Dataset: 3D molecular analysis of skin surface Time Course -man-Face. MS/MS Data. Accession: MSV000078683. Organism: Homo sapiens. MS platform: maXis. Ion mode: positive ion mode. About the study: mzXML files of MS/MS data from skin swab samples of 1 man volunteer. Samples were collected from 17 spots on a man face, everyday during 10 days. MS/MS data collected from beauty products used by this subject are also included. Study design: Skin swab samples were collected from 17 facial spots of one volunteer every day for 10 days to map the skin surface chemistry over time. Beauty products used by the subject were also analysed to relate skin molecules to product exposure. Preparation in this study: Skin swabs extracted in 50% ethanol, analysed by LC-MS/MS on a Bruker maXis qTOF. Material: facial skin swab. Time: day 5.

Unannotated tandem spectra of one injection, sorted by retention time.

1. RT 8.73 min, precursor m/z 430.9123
84.977 ... 3
100.115 ... 4
136.967 ... 4
145.193 ... 6
158.964 ... 11
226.764 ... 5
226.951 ... 100
227.007 ... 4
227.956 ... 10
228.281 ... 4
228.949 ... 14
256.982 ... 4
276.158 ... 5
294.939 ... 4
296.897 ... 4
303.199 ... 5
320.126 ... 4
320.864 ... 4
321.277 ... 3
351.983 ... 4
362.924 ... 9
388.864 ... 4
393.324 ... 4
397.197 ... 8
410.435 ... 3
428.220 ... 5
429.296 ... 7
429.325 ... 4

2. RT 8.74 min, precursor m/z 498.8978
83.903 ... 17
135.867 ... 17
142.035 ... 19
158.958 ... 13
162.938 ... 21
181.137 ... 17
185.887 ... 12
221.126 ... 22
226.951 ... 100
227.022 ... 15
229.962 ... 13
294.937 ... 16
304.823 ... 5
311.184 ... 17
362.921 ... 45
364.932 ... 14
388.295 ... 12
430.910 ... 14
457.250 ... 15
459.257 ... 13
496.333 ... 15
497.340 ... 16

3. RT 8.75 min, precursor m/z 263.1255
125.098 ... 34
129.991 ... 18
174.000 ... 36
209.115 ... 40
239.851 ... 28
242.873 ... 32
243.055 ... 25
252.313 ... 54
252.864 ... 47
261.024 ... 33
261.117 ... 21
261.134 ... 89
263.125 ... 100

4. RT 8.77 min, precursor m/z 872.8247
158.966 ... 19
159.964 ... 23
226.954 ... 100
243.940 ... 22
277.127 ... 24
296.983 ... 20
301.147 ... 23
301.203 ... 25
363.874 ... 25
419.105 ... 20
432.904 ... 23
438.195 ... 30
439.212 ... 26
443.377 ... 20
451.362 ... 23
492.903 ... 34
498.900 ... 20
567.884 ... 22
599.221 ... 22
605.351 ... 36
606.493 ... 33
678.884 ... 25
709.125 ... 20
736.083 ... 20
848.839 ... 29
851.556 ... 26
857.333 ... 31
871.041 ... 22

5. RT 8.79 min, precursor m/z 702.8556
139.144 ... 18
158.967 ... 46
226.949 ... 57
294.940 ... 27
299.189 ... 31
360.311 ... 24
362.933 ... 74
363.935 ... 34
401.952 ... 13
420.901 ... 15
429.263 ... 13
430.910 ... 100
431.931 ... 29
432.933 ... 21
432.991 ... 17
498.909 ... 58
555.524 ... 21
563.475 ... 25
566.911 ... 41
567.887 ... 19
633.466 ... 25
634.872 ... 35
656.121 ... 19
659.444 ... 26
667.673 ... 21
699.607 ... 26
699.654 ... 13
700.676 ... 20

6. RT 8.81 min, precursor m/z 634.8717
149.853 ... 24
158.962 ... 36
193.085 ... 28
226.950 ... 56
227.245 ... 16
227.962 ... 20
275.124 ... 19
277.178 ... 16
295.144 ... 16
311.289 ... 21
320.950 ... 23
336.932 ... 23
362.930 ... 100
374.202 ... 18
386.122 ... 23
430.918 ... 78
437.168 ... 22
454.523 ... 17
498.906 ... 75
499.894 ... 19
558.874 ... 19
566.901 ... 39
618.608 ... 28
631.449 ... 36
632.441 ... 30
633.160 ... 16
633.336 ... 18
633.371 ... 26

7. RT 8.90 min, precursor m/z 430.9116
76.046 ... 5
103.992 ... 7
134.151 ... 6
158.971 ... 8
163.057 ... 8
226.952 ... 100
227.953 ... 6
228.961 ... 9
294.942 ... 10
296.990 ... 6
361.324 ... 7
362.928 ... 13
428.225 ... 11
428.361 ... 7
429.315 ... 7
429.342 ... 8

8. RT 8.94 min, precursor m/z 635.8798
90.976 ... 12
158.963 ... 21
172.168 ... 14
193.076 ... 9
215.194 ... 15
226.953 ... 100
227.947 ... 10
294.931 ... 9
294.954 ... 13
362.927 ... 60
363.939 ... 10
364.931 ... 15
407.465 ... 11
430.913 ... 42
430.962 ... 12
432.920 ... 13
435.172 ... 15
437.151 ... 12
487.316 ... 9
498.900 ... 21
500.903 ... 13
563.385 ... 10
566.883 ... 13
577.321 ... 10
598.403 ... 11
618.611 ... 11
633.390 ... 10
633.426 ... 17

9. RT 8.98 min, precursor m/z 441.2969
222.128 ... 32
226.950 ... 21
306.898 ... 27
399.188 ... 20
436.818 ... 12
439.221 ... 20
439.259 ... 37
439.371 ... 16
441.302 ... 100

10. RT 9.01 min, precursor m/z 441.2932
199.880 ... 4
306.898 ... 19
309.214 ... 21
312.196 ... 12
371.151 ... 17
394.158 ... 21
425.979 ... 20
438.204 ... 43
438.792 ... 40
439.151 ... 24
439.363 ... 12
439.447 ... 33
441.297 ... 100

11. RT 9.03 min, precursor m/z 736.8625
135.117 ... 39
158.964 ... 43
184.891 ... 27
226.900 ... 28
226.949 ... 100
262.277 ... 28
294.949 ... 33
295.086 ... 27
299.182 ... 33
301.196 ... 39
361.914 ... 24
362.935 ... 30
430.919 ... 27
498.907 ... 30
566.895 ... 39
599.125 ... 25
602.310 ... 23
634.875 ... 22
635.878 ... 22
672.651 ... 29
692.854 ... 25
703.862 ... 24
707.108 ... 38
716.784 ... 47
720.449 ... 22
720.962 ... 45
732.697 ... 25
734.461 ... 33

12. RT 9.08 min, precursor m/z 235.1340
136.049 ... 28
153.873 ... 86
191.776 ... 100

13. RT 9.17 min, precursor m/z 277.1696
167.082 ... 73
217.046 ... 100
275.120 ... 51
275.158 ... 78

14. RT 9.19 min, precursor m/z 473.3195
123.921 ... 18
129.871 ... 19
148.985 ... 20
150.009 ... 27
152.017 ... 16
156.925 ... 17
158.996 ... 16
160.003 ... 20
171.010 ... 16
185.023 ... 13
200.065 ... 31
201.060 ... 14
202.055 ... 19
226.961 ... 15
242.934 ... 13
267.121 ... 12
270.060 ... 13
273.130 ... 18
293.184 ... 14
321.163 ... 15
336.917 ... 13
336.943 ... 14
338.970 ... 13
359.876 ... 15
385.661 ... 13
466.722 ... 13
471.329 ... 34
473.315 ... 100

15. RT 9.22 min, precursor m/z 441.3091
226.939 ... 34
245.045 ... 93
302.988 ... 91
320.180 ... 30
329.239 ... 100
337.188 ... 98
344.862 ... 57
368.277 ... 11
371.152 ... 30
388.979 ... 77
438.254 ... 55
439.301 ... 70

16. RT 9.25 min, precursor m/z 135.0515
82.369 ... 14
82.757 ... 44
90.302 ... 17
91.309 ... 25
106.064 ... 100
121.075 ... 78

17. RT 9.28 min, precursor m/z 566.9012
90.978 ... 14
125.062 ... 14
158.960 ... 17
182.893 ... 9
200.060 ... 14
226.953 ... 15
241.982 ... 9
265.263 ... 9
294.938 ... 33
355.971 ... 10
361.048 ... 8
362.926 ... 100
363.935 ... 15
364.930 ... 29
429.135 ... 14
430.916 ... 65
431.055 ... 11
431.900 ... 12
431.927 ... 17
432.903 ... 10
473.349 ... 13
497.203 ... 11
498.912 ... 17
520.012 ... 10
564.259 ... 18
564.410 ... 10
564.628 ... 11
565.380 ... 12

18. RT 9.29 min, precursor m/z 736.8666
117.074 ... 45
158.966 ... 74
185.931 ... 40
226.952 ... 81
227.959 ... 40
263.131 ... 32
264.114 ... 33
293.096 ... 43
294.938 ... 100
306.082 ... 27
321.877 ... 27
362.937 ... 57
379.917 ... 27
430.919 ... 84
463.460 ... 23
463.897 ... 35
464.917 ... 33
471.373 ... 31
473.315 ... 26
566.887 ... 60
583.871 ... 36
601.206 ... 30
634.892 ... 30
648.592 ... 24
702.879 ... 34
733.671 ... 35
734.491 ... 27
734.604 ... 27

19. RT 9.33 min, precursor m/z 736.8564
158.971 ... 43
226.947 ... 100
271.941 ... 31
298.030 ... 37
299.196 ... 32
362.855 ... 35
362.926 ... 35
381.288 ... 29
430.913 ... 61
468.910 ... 42
481.378 ... 48
493.444 ... 33
533.070 ... 29
600.597 ... 45
608.864 ... 41
634.896 ... 42
692.823 ... 38
700.961 ... 29
702.857 ... 38
730.872 ... 32
732.967 ... 46
733.506 ... 29
733.591 ... 57
733.631 ... 31
734.169 ... 40
734.304 ... 47
734.347 ... 30
735.026 ... 68

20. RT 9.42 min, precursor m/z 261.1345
180.982 ... 82
190.840 ... 92
192.026 ... 70
222.179 ... 78
223.200 ... 76
259.029 ... 100
259.108 ... 78

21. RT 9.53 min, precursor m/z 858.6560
158.963 ... 79
200.954 ... 77
226.954 ... 100
227.010 ... 61
228.129 ... 59
235.130 ... 57
345.276 ... 87
362.937 ... 75
390.857 ... 62
464.896 ... 74
474.940 ... 69
498.897 ... 64
516.990 ... 57
563.380 ... 59
564.394 ... 57
583.878 ... 61
584.901 ... 87
631.358 ... 66
665.257 ... 66
675.471 ... 72
770.865 ... 69
844.034 ... 82
855.219 ... 74
855.498 ... 57
855.539 ... 59
855.638 ... 72
855.696 ... 62
855.810 ... 77

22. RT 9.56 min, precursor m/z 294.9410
104.024 ... 29
158.963 ... 100
159.963 ... 37
161.015 ... 27
211.135 ... 23
226.909 ... 21
226.952 ... 96
227.089 ... 27
228.952 ... 14
232.817 ... 8
235.134 ... 22
250.877 ... 29
257.158 ... 21
293.137 ... 13
293.167 ... 20

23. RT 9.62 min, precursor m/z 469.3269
128.949 ... 35
226.954 ... 35
299.203 ... 19
439.071 ... 18
467.303 ... 43
467.776 ... 29
469.327 ... 100

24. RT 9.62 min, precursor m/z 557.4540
218.916 ... 41
226.951 ... 66
226.981 ... 48
285.268 ... 38
287.197 ... 36
300.254 ... 31
301.214 ... 36
331.265 ... 27
332.262 ... 29
352.900 ... 28
353.045 ... 35
353.895 ... 19
354.903 ... 31
356.089 ... 37
362.915 ... 26
420.881 ... 28
422.886 ... 42
424.965 ... 24
493.116 ... 33
521.244 ... 25
546.135 ... 26
551.320 ... 27
554.647 ... 26
554.849 ... 40
554.886 ... 50
555.501 ... 30
555.862 ... 32
557.457 ... 100

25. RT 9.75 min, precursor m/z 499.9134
90.974 ... 8
107.999 ... 11
124.946 ... 8
158.964 ... 9
164.014 ... 7
206.039 ... 6
226.780 ... 8
226.952 ... 100
229.006 ... 11
294.937 ... 16
295.948 ... 7
297.000 ... 6
298.308 ... 5
307.924 ... 7
320.874 ... 7
329.116 ... 9
362.926 ... 63
363.944 ... 12
366.929 ... 9
367.444 ... 7
386.247 ... 8
430.319 ... 6
430.905 ... 12
431.948 ... 5
434.894 ... 7
435.180 ... 6
497.260 ... 9
497.336 ... 9

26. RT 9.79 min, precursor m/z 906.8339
158.962 ... 20
173.890 ... 12
205.964 ... 13
214.150 ... 11
226.950 ... 100
227.950 ... 11
245.191 ... 12
329.257 ... 12
364.927 ... 11
430.406 ... 12
430.910 ... 15
431.902 ... 11
433.277 ... 13
498.889 ... 14
565.584 ... 11
568.907 ... 14
609.555 ... 12
634.876 ... 30
702.868 ... 24
770.842 ... 36
771.866 ... 11
773.835 ... 13
774.921 ... 15
804.840 ... 16
838.827 ... 22
861.920 ... 11
874.063 ... 13
904.642 ... 13

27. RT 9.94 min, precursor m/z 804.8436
209.141 ... 11
226.949 ... 100
227.953 ... 8
230.925 ... 10
265.247 ... 10
287.298 ... 8
294.939 ... 20
329.239 ... 8
362.929 ... 33
378.897 ... 7
381.105 ... 10
430.912 ... 61
498.897 ... 20
531.159 ... 12
567.895 ... 11
568.890 ... 11
604.862 ... 11
616.820 ... 8
634.898 ... 10
669.540 ... 8
702.895 ... 10
703.866 ... 10
770.638 ... 11
771.837 ... 8
777.121 ... 10
777.987 ... 11
802.126 ... 9
802.693 ... 15
